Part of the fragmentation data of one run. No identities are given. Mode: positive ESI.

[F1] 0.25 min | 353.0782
- 80.948 0.90
- 90.977 1.00
- 156.123 0.03
- 158.964 0.24
- 216.923 0.09
- 226.950 0.05
- 227.051 0.04
- 231.940 0.03

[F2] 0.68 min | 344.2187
- 60.081 0.06
- 70.065 0.19
- 100.076 0.21
- 140.071 0.14
- 344.219 1.00

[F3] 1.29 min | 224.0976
- 71.086 0.11
- 93.070 0.09
- 126.022 0.11
- 138.091 0.13
- 224.098 1.00

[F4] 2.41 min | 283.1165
- 89.061 0.07
- 133.087 0.02
- 265.141 1.00
- 283.116 0.40

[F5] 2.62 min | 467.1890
- 84.081 0.08
- 86.097 0.26
- 120.081 0.10
- 206.063 0.09
- 289.137 0.08
- 467.187 1.00

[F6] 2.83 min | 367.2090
- 79.880 0.01
- 84.081 0.02
- 100.091 0.02
- 309.168 0.04
- 349.160 0.02
- 349.199 0.06
- 367.209 1.00

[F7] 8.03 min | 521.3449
- 57.070 0.10
- 71.086 0.08
- 81.070 0.08
- 83.086 0.09
- 149.132 0.08
- 211.094 0.17
- 343.072 0.09
- 431.968 0.07
- 479.558 0.08
- 521.341 1.00

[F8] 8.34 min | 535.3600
- 57.070 0.07
- 89.060 0.06
- 90.059 0.06
- 109.101 0.09
- 123.947 0.06
- 133.086 0.06
- 197.079 0.12
- 211.094 0.20
- 335.219 0.17
- 535.356 1.00

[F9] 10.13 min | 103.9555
- 56.087 0.04
- 60.081 0.05
- 62.929 1.00

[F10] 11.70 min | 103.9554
- 60.081 0.03
- 62.929 1.00
- 103.955 0.02

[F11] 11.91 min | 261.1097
- 72.903 0.09
- 90.977 0.29
- 96.057 0.10
- 144.932 0.11
- 242.805 0.11
- 249.027 0.12
- 261.109 1.00

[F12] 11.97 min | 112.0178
- 70.942 1.00
- 71.940 0.07
- 79.997 0.02
- 88.004 0.08
- 88.952 0.56
- 89.002 0.76
- 97.009 0.04
- 98.007 0.36
- 106.963 0.14
- 107.012 0.02

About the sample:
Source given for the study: environmental samples
Acquired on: Q Exactive
Method: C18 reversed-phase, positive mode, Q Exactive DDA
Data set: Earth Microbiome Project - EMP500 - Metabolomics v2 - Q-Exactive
